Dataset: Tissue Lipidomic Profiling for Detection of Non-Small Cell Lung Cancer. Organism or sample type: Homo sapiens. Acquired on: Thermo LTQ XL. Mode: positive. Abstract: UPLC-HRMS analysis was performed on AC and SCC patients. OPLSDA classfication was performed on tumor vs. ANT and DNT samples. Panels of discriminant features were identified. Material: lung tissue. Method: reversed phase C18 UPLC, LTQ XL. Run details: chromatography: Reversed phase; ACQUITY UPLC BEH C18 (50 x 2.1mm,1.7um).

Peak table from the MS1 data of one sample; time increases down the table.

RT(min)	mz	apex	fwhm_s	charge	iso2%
9.02	812.613	9.5e3	23	-	-
9.02	318.298	7.5e3	14	-	-
9.02	816.570	6.9e3	16	-	-
9.02	84.082	6.0e3	29	-	-
9.05	880.585	4.4e4	16	1	-
9.05	716.553	4.1e4	27	1	-
9.05	568.562	3.6e4	14	1	-
9.05	822.596	1.1e4	11	-	-
9.05	64.016	5.7e3	9	-	-
9.05	187.125	5.3e3	14	-	-
9.05	158.096	3.4e3	11	-	-
9.09	197.127	5.3e4	101	1	-
9.09	228.194	1.6e4	92	-	-
9.13	406.326	2.2e4	16	-	-
9.13	766.579	2.0e4	9	-	-
9.13	90.976	8.2e3	36	-	-
9.13	603.530	6.6e3	11	-	-
9.13	62.059	4.5e3	25	-	-
9.17	718.570	4.4e4	34	-	-
9.17	130.158	1.8e4	41	-	-
9.17	139.049	1.7e4	38	-	-
9.17	814.556	8.9e3	11	-	-
9.17	256.174	6.5e3	38	-	-
9.21	767.536	1.2e4	29	-	-
9.21	205.074	8.0e3	88	-	-
9.21	193.972	6.4e3	27	-	-
9.21	315.121	5.7e3	29	-	-
9.21	166.106	5.5e3	45	-	-
9.21	752.543	4.3e3	9	-	-
9.21	74.096	3.8e3	14	-	-
9.21	78.947	3.1e3	11	-	-
9.24	85.511	3.3e4	9	-	-
9.24	116.142	2.3e4	32	-	-
9.24	790.563	1.7e4	20	1	-
9.24	429.828	1.0e4	27	-	-
9.24	227.163	7.4e3	50	-	-
9.24	769.564	6.6e3	25	-	-
9.24	171.991	6.4e3	20	-	-
9.24	121.124	6.2e3	16	-	-
9.28	764.550	7.2e3	14	-	-
9.28	241.774	6.0e3	14	-	-
9.28	315.786	4.9e3	14	-	-
9.28	53.543	4.7e3	43	-	-
9.32	88.402	2.6e4	11	-	-
9.32	747.576	1.6e4	18	-	-
9.32	816.584	1.5e4	16	1	-
9.32	82.509	1.4e4	11	-	-
9.32	423.021	6.0e3	25	-	-
9.32	407.329	5.7e3	20	-	-
9.32	100.075	4.6e3	32	-	-
9.32	199.336	3.8e3	14	-	-
9.36	663.449	4.9e4	16	1	-
9.36	685.430	2.6e4	9	1	-
9.36	820.615	2.1e4	20	1	-
9.36	213.003	4.2e3	32	-	-
9.36	283.935	4.0e3	11	-	-
9.36	283.643	3.9e3	18	-	-
9.39	75.610	4.2e4	11	-	-
9.43	79.989	1.0e4	27	-	-
9.43	430.281	6.6e3	23	-	-
9.47	197.427	2.3e4	18	-	-
9.51	724.505	3.4e4	16	-	-
9.51	724.556	2.7e4	18	-	-
9.51	199.324	2.2e4	25	-	-
9.51	719.573	1.9e4	32	-	-
9.51	746.504	1.9e4	18	1	-
9.51	59.059	1.8e4	14	-	-
9.51	273.493	1.7e4	16	-	-
9.51	798.595	1.5e4	18	-	-
9.51	724.572	7.7e3	14	-	-
9.51	171.150	6.6e3	25	-	-
9.51	54.106	4.5e3	11	-	-
9.51	240.144	3.7e3	11	-	-
9.51	53.539	3.5e3	14	-	-
9.54	59.048	3.1e4	11	-	-
9.54	706.508	9.5e3	16	-	-
9.54	181.133	7.9e3	14	-	-
9.54	474.305	5.5e3	25	-	-
9.54	54.102	3.9e3	32	-	-
9.54	150.112	3.8e3	25	-	-
9.58	724.496	2.2e4	16	1	-
9.58	385.353	1.4e4	23	-	-
9.58	429.839	1.3e4	25	-	-
9.58	967.131	9.4e3	18	-	-
9.58	282.278	8.0e3	18	-	-
9.58	724.478	7.6e3	11	-	-
9.58	59.061	6.6e3	29	-	-
9.58	210.133	6.2e3	20	-	-
9.58	197.507	5.2e3	14	-	-
9.58	54.111	4.7e3	29	-	-
9.58	339.343	4.4e3	27	-	-
9.62	618.967	7.6e3	25	-	-
9.62	799.600	6.9e3	14	-	-
9.62	674.508	5.7e3	25	-	-
9.62	78.951	3.9e3	34	-	-
9.66	83.506	3.2e4	11	-	-
9.66	197.431	2.5e4	32	-	-
9.66	768.549	1.9e4	16	-	-
9.66	780.584	1.4e4	16	1	-
9.66	244.189	1.1e4	41	-	-
9.66	658.536	8.9e3	16	-	-
9.66	92.734	8.2e3	11	-	-
9.66	838.618	7.9e3	11	-	-
9.66	328.282	7.8e3	79	-	-
9.66	732.530	5.9e3	16	-	-
9.69	776.553	2.0e4	32	-	-
9.69	754.532	1.4e4	14	1	-
9.69	750.563	1.1e4	16	-	-
9.69	906.601	9.1e3	14	-	-
9.69	332.150	6.6e3	20	-	-
9.69	62.059	5.6e3	34	-	-
9.69	122.080	3.3e3	16	-	-
9.73	82.733	2.3e4	11	-	-
9.73	186.045	7.0e3	43	-	-
9.73	773.526	5.0e3	9	-	-
9.77	766.568	1.1e4	38	-	-
9.81	59.048	4.2e4	18	-	-
9.81	406.326	1.8e4	18	1	-
9.81	837.613	1.4e4	25	-	-
9.81	274.273	1.0e4	36	-	-
9.81	170.065	8.2e3	59	-	-
9.81	256.174	6.2e3	9	-	-
9.81	196.117	5.9e3	20	-	-
9.85	88.075	2.6e4	61	-	-
9.85	102.128	1.4e4	11	-	-
9.85	64.016	1.4e4	9	-	-
9.85	90.976	1.2e4	14	-	-
9.85	746.526	1.0e4	16	1	-
9.85	102.089	6.7e3	9	-	-
9.85	430.280	4.3e3	11	-	-
9.85	153.101	3.1e3	14	-	-
9.88	60.080	4.5e4	70	-	-
9.88	118.085	1.8e4	20	-	-
9.88	386.352	4.2e3	11	-	-
9.88	187.125	3.9e3	11	-	-
9.92	59.948	5.0e4	9	-	-
9.92	769.589	2.6e4	20	-	-
9.92	538.497	1.5e4	9	-	-
9.92	105.041	1.4e4	90	-	-
9.92	838.553	1.4e4	16	1	-
9.92	777.557	1.2e4	27	-	-
9.92	315.808	5.3e3	18	-	-
9.92	191.045	3.9e3	18	-	-
9.96	197.433	2.8e4	11	-	-
9.96	704.554	1.3e4	11	-	-
10.03	752.554	2.9e4	13	-	-
10.03	205.085	1.4e4	11	-	-
10.03	54.107	1.1e4	9	-	-
10.07	79.074	4.2e4	13	-	-
10.07	199.321	3.3e4	11	-	-
10.07	538.529	2.9e4	13	-	-
10.07	734.670	2.4e4	13	-	-
10.07	762.539	2.3e4	9	-	-
10.11	183.895	2.4e4	13	-	-
10.11	753.556	2.3e4	11	-	-
10.11	727.541	2.1e4	27	-	-
10.11	60.451	1.7e4	22	-	-
10.11	53.548	1.3e4	31	-	-
10.15	183.644	4.6e4	18	-	-
10.15	735.506	3.7e4	11	-	-
10.15	734.677	3.0e4	13	-	-
10.15	734.660	2.9e4	13	-	-
10.15	197.350	2.2e4	16	-	-
10.15	70.786	2.0e4	20	-	-
10.15	197.511	1.9e4	16	-	-
10.15	54.097	1.4e4	16	-	-
10.15	65.465	1.0e4	24	-	-
10.15	53.548	1.0e4	9	-	-
10.15	88.586	8.2e3	13	-	-
10.18	734.523	5.8e4	20	-	-
10.18	734.618	5.0e4	18	1	-
10.18	54.103	2.2e4	24	-	-
10.22	199.325	5.6e4	11	-	-
10.22	761.559	5.2e4	11	-	-
10.22	59.059	3.3e4	29	-	-
10.22	199.326	2.2e4	18	-	-
10.22	103.094	1.8e4	16	-	-
10.26	429.879	4.3e4	11	-	-
10.26	58.618	2.3e4	18	-	-
10.26	54.106	2.0e4	27	-	-
10.26	54.110	1.5e4	27	-	-
10.29	760.631	3.7e4	11	-	-
10.29	70.936	3.5e4	20	-	-
10.29	726.539	3.4e4	31	-	-
10.29	564.530	2.7e4	18	-	-
10.29	768.548	2.4e4	18	-	-
10.29	53.550	1.7e4	20	-	-
10.29	54.099	1.0e4	29	-	-
10.33	273.493	5.3e4	27	-	-
10.33	54.104	2.3e4	24	-	-
10.33	199.328	2.1e4	16	-	-
10.33	58.618	1.9e4	13	-	-
10.33	54.109	1.7e4	27	-	-
10.33	197.355	1.7e4	18	-	-
10.33	68.781	1.6e4	15	-	-
10.33	60.453	1.6e4	22	-	-
10.33	54.098	1.5e4	15	-	-
10.33	320.973	1.4e4	40	-	-
10.33	190.399	1.2e4	11	-	-
10.37	760.528	4.3e4	11	-	-
